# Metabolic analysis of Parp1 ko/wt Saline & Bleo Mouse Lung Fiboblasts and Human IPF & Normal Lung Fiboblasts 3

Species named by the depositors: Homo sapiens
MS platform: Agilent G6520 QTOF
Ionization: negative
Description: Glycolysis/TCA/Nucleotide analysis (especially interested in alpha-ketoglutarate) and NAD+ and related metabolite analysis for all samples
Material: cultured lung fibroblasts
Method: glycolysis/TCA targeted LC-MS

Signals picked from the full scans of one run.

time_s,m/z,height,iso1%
157,768.525,4.9e3,37
157,682.588,4.0e3,49
157,684.597,3.0e3,44
157,822.572,2.2e3,40
157,265.063,1.8e3,-
158,295.072,8.0e3,-
158,401.114,4.9e3,21
158,293.053,4.0e3,15
158,371.102,3.6e3,-
158,297.070,3.1e3,20
158,715.972,2.7e3,-
158,1005.970,2.6e3,-
159,409.309,1.1e4,29
159,151.045,3.9e3,-
159,264.159,2.3e3,-
159,530.298,1.8e3,36
160,199.076,1.0e4,15
160,335.127,4.4e3,32
160,554.341,2.7e3,40
160,105.034,2.3e3,-
160,211.130,1.9e3,-
160,235.180,1.8e3,-
161,229.086,7.5e4,16
161,153.055,4.0e4,10
161,233.154,9.2e3,18
161,365.138,8.0e3,29
161,818.589,6.4e3,45
161,816.569,3.4e3,-
161,211.076,3.2e3,-
161,257.080,2.9e3,19
161,227.070,2.9e3,-
161,580.357,1.9e3,26
161,125.036,1.8e3,-
161,846.628,1.7e3,68
161,842.584,1.7e3,-
162,259.097,1.1e5,18
162,761.577,7.3e3,-
163,790.544,9.6e3,50
163,241.088,4.1e3,-
163,769.548,2.0e3,-
164,774.541,7.5e3,48
164,792.555,6.9e3,47
164,788.524,5.8e3,50
164,772.527,5.3e3,59
164,776.554,5.1e3,49
164,778.563,2.7e3,40
164,296.076,1.9e3,-
164,734.528,1.7e3,65
165,748.526,2.4e4,49
165,750.541,1.8e4,44
165,764.524,1.5e4,46
165,738.511,6.2e3,55
165,135.044,5.2e3,-
166,766.537,2.9e4,47
166,746.511,1.1e4,51
166,762.518,6.7e3,-
166,736.522,4.5e3,-
166,726.540,1.8e3,55
166,760.522,1.8e3,-
167,722.511,2.3e4,47
167,742.537,8.3e3,44
167,740.521,5.0e3,38
167,744.551,4.0e3,44
167,720.495,3.2e3,-
168,716.521,6.0e3,45
168,714.507,3.8e3,60
168,700.527,3.4e3,40
168,431.125,2.8e3,-
171,289.107,5.7e4,18
171,325.083,8.6e3,-
171,395.148,7.7e3,30
172,327.084,3.3e3,-
174,271.097,2.5e3,-
175,245.077,3.9e3,-
175,183.066,1.8e3,-
177,266.087,1.7e3,-
181,425.159,7.0e3,33
182,461.135,2.2e3,-
183,388.154,4.0e3,35
183,326.108,3.6e3,-
184,319.118,1.1e4,22
186,355.094,3.0e3,28
187,865.501,1.6e4,56
187,243.061,7.4e3,-
188,867.514,9.1e3,46
189,302.065,3.4e3,-
190,869.529,3.8e3,48
190,281.043,3.7e3,11
191,839.486,3.0e3,56
191,285.100,2.2e3,-
191,266.089,1.8e3,-
192,819.516,1.2e4,52
192,841.501,9.2e3,63
192,843.515,6.6e3,50
193,845.530,3.3e3,51
194,817.501,7.5e3,62
194,821.530,5.2e3,43
194,489.276,2.8e3,33
194,785.978,2.1e3,-
194,791.499,1.7e3,-
195,795.519,3.9e3,56
196,793.504,4.0e3,-
196,794.519,2.3e3,-
196,797.530,2.1e3,49
197,279.038,7.8e3,12
197,464.311,3.1e3,-
199,524.276,2.9e3,31
199,526.290,1.9e3,-
199,769.506,1.8e3,-
200,480.307,8.0e3,27
200,473.281,4.7e3,36
200,462.297,4.2e3,31
200,130.062,1.7e3,-
202,478.292,7.5e3,28
202,351.220,1.7e3,-
203,500.276,7.9e3,33
203,436.282,4.3e3,24
203,130.065,2.0e3,-
205,421.225,9.5e4,23
206,465.303,5.8e3,35
206,335.224,2.0e3,-
207,452.277,3.1e3,-
207,772.520,3.0e3,-
208,381.231,1.8e3,-
211,771.516,6.3e3,-
211,321.209,3.0e3,-
211,337.205,2.5e3,23
211,777.553,2.3e3,33
211,285.100,2.2e3,-
212,773.532,6.5e4,47
212,307.194,4.7e3,-
213,761.534,3.3e3,52
214,293.178,1.3e4,21
214,745.501,8.3e3,46
214,429.078,3.3e3,38
214,759.517,1.9e3,46
215,747.517,7.3e4,-
215,775.545,2.1e4,39
215,353.200,2.2e3,23
217,309.174,3.0e3,-
219,748.520,3.4e4,27
219,733.501,2.8e3,49
220,339.198,1.1e4,24
220,719.485,7.1e3,41
220,261.060,1.8e3,-
222,250.144,4.2e3,-
222,279.162,4.0e3,21
223,340.203,2.7e3,-
223,465.292,2.2e3,-
223,281.034,1.9e3,-
225,265.147,2.1e4,-
225,381.372,1.9e3,-
226,367.356,3.3e3,32
228,325.183,2.5e4,21
229,266.151,3.4e3,-
230,251.132,2.4e3,-
232,365.341,2.9e3,-
232,241.216,1.9e3,-
232,261.059,1.7e3,-
234,311.167,2.8e4,20
235,218.033,1.8e3,-
236,134.046,6.9e3,-
237,248.972,9.5e3,-
238,339.325,2.5e3,27
240,297.152,8.0e3,21
240,85.029,1.7e3,-
241,359.293,4.4e3,31
241,367.104,3.0e3,-
241,239.072,1.8e3,-
242,311.294,5.4e3,-
242,275.167,2.3e3,-
242,337.309,1.7e3,-
244,355.264,2.8e3,-
246,333.277,3.8e3,23
248,297.276,2.7e3,-
249,357.277,4.2e3,-
250,331.263,1.9e4,25
251,181.070,3.4e3,-
252,327.232,5.8e4,26
252,89.024,7.5e3,-
252,363.209,3.9e3,31
252,507.297,2.3e3,-
252,212.089,2.3e3,-
253,283.264,2.7e5,-
253,329.247,4.2e4,-
253,309.278,4.1e3,-
253,365.220,3.0e3,-
253,379.250,2.6e3,-
253,319.247,1.8e3,-
254,463.326,3.9e3,33
254,171.137,2.0e3,-
254,312.161,1.7e3,-
256,284.267,5.3e4,-
256,305.246,2.7e4,-
256,113.023,4.6e3,-
257,310.149,2.9e4,-
257,307.262,4.4e3,26
258,330.251,1.0e4,-
258,161.045,2.4e3,-
258,461.309,2.0e3,-
258,261.059,1.8e3,-
261,483.294,4.3e3,-
261,143.034,1.7e3,-
262,303.232,1.7e5,21
262,281.248,1.0e5,-
262,179.055,1.7e4,-
262,285.269,6.8e3,11
262,311.158,6.5e3,-
262,339.206,6.4e3,-
262,306.250,5.8e3,-
262,71.014,1.8e3,-
262,481.283,1.7e3,-
267,883.533,1.8e4,-
267,911.562,2.7e3,52
268,885.549,1.0e5,51
268,302.220,1.1e4,-
268,871.533,2.9e3,-
268,341.211,2.7e3,-
268,435.295,2.4e3,-
270,282.251,2.1e4,-
270,909.549,1.9e3,55
271,301.216,4.7e4,-
271,269.248,1.3e4,-
271,884.536,9.2e3,-
271,857.517,4.7e3,-
271,171.102,1.9e3,-
272,121.030,4.2e3,-
274,279.232,3.6e4,21
274,131.090,1.7e4,-
274,267.232,7.0e3,23
274,858.520,2.6e3,-
275,270.251,2.9e3,-
276,337.200,1.9e3,-
277,130.087,2.3e5,-
278,241.073,1.8e3,-
279,861.547,2.9e3,-
279,271.228,2.6e3,-
280,859.531,2.4e3,-
280,296.134,1.9e3,-
281,255.232,2.0e5,18
282,351.219,2.1e3,33
282,228.202,2.1e3,-
282,132.091,1.7e3,-
284,254.220,5.8e3,-
284,257.237,5.0e3,-
284,277.216,4.7e3,27
284,187.006,2.9e3,-
284,251.200,2.5e3,-
288,253.217,3.0e4,-
288,168.065,7.5e3,-
290,297.243,3.3e3,-
290,556.274,2.0e3,-
290,247.168,1.8e3,-
293,242.219,2.8e3,-
294,249.185,7.7e3,-
294,247.171,1.7e3,24
295,150.051,2.1e3,-
296,241.216,1.4e4,-
298,269.238,3.0e3,-
300,157.035,2.0e3,-
301,509.287,6.0e3,-
301,555.271,5.6e3,-
301,228.204,3.8e3,-
301,172.989,2.7e3,-
303,483.177,1.9e3,-
304,227.201,2.2e4,-
306,243.061,7.0e3,14
307,300.261,2.6e3,-
310,299.257,1.1e4,-
314,269.228,1.9e3,-
318,353.047,5.7e3,21
318,115.069,1.7e3,-
320,482.174,5.5e3,-
320,299.200,2.7e3,25
322,199.169,5.6e3,-
322,213.185,4.3e3,-
324,88.040,4.2e3,-
325,248.972,1.1e4,5
326,136.016,1.7e3,-
327,151.042,3.0e3,-
331,116.071,4.1e4,-
332,134.894,2.0e3,-
334,117.074,2.8e3,-
336,279.229,1.9e3,-
342,114.055,1.7e4,-
345,239.076,2.0e3,-
346,293.175,3.5e3,-
349,433.330,2.4e3,-
349,213.183,1.7e3,-
353,282.083,3.1e3,18
359,185.154,2.1e3,-
359,698.620,1.6e3,37
365,217.016,3.4e3,-
372,204.084,4.5e3,-
374,164.071,8.9e4,-
375,203.082,3.2e4,-
379,165.074,1.0e4,13
379,684.604,2.0e3,-
380,241.214,1.8e3,-
380,377.085,1.7e3,-
385,147.044,5.9e3,-
387,241.216,1.7e3,-
388,261.057,3.6e3,-
390,138.019,1.8e3,-
391,217.010,3.1e3,-
396,807.989,1.9e3,-
398,171.138,3.7e3,-
402,247.040,7.9e3,-
405,148.043,1.7e4,10
409,217.008,3.4e3,-
411,249.033,3.8e3,-
418,217.012,2.7e3,-
419,249.031,3.2e3,-
424,241.216,1.8e3,-
432,249.033,4.1e3,-
449,135.030,1.4e4,-
449,157.122,1.1e4,15
452,130.051,4.6e3,-
456,116.972,1.7e3,-
461,171.136,2.6e3,-
466,941.002,1.8e3,-
467,193.053,2.1e3,-
470,755.983,1.8e3,-
473,285.100,2.8e3,-
476,175.042,1.2e4,-
477,143.107,4.7e3,-
478,165.978,6.2e3,-
478,172.957,2.2e3,-
479,599.318,2.0e4,-
479,959.977,2.5e3,-
480,601.323,1.7e3,-
481,129.055,2.7e4,-
481,359.082,2.2e3,-
482,323.106,2.2e4,18
482,207.069,8.1e3,-
482,245.129,3.0e3,15
482,498.287,2.2e3,27
483,600.322,6.3e3,-
484,343.087,1.4e4,19
485,307.111,5.0e4,19
485,664.417,2.0e3,36
485,137.024,1.7e3,-
486,329.189,1.5e4,20
486,615.229,3.2e3,-
487,619.287,6.2e3,37
487,597.302,2.8e3,38
487,243.171,2.2e3,-
487,137.022,2.0e3,-
488,229.135,3.3e3,-
490,309.111,3.2e3,-
491,370.106,1.2e4,19
491,61.988,4.7e3,-
491,270.207,1.7e3,-
492,129.088,4.4e3,-
497,115.039,3.3e3,-
497,187.131,3.2e3,-
499,834.526,1.5e4,52
499,836.541,1.3e4,43
499,838.557,1.1e4,45
502,810.527,3.2e4,52
502,157.086,1.8e3,-
503,812.540,1.7e4,39
503,808.510,4.8e3,51
504,227.200,1.8e3,26
505,171.102,3.7e3,13
508,145.086,2.3e3,-
509,256.235,3.0e3,-
510,788.543,4.3e4,45
510,115.075,3.8e3,-
510,782.496,2.4e3,54
511,786.527,2.6e4,46
511,784.512,4.1e3,49
511,279.079,2.0e3,-
513,774.527,5.9e3,-
513,131.071,3.5e3,-
514,371.058,2.7e3,25
516,775.531,3.0e3,-
518,760.512,2.9e4,45
519,758.496,5.1e3,48
519,746.497,2.6e3,-
519,772.512,1.8e3,-
520,242.175,2.4e4,-
523,732.480,5.8e3,46
524,243.178,4.0e3,-
525,236.093,2.9e3,-
529,192.066,3.0e4,-
530,193.066,4.4e3,14
530,448.305,4.1e3,32
532,305.040,1.8e3,-
534,249.034,3.2e3,-
536,267.073,2.2e4,14
538,247.040,6.9e3,-
538,303.049,3.5e3,-
538,325.017,1.8e3,-
539,202.108,2.4e3,-
540,163.040,3.2e3,-
541,180.066,1.2e5,11
541,238.025,2.3e3,-
541,253.999,1.9e3,-
542,261.058,2.5e3,-
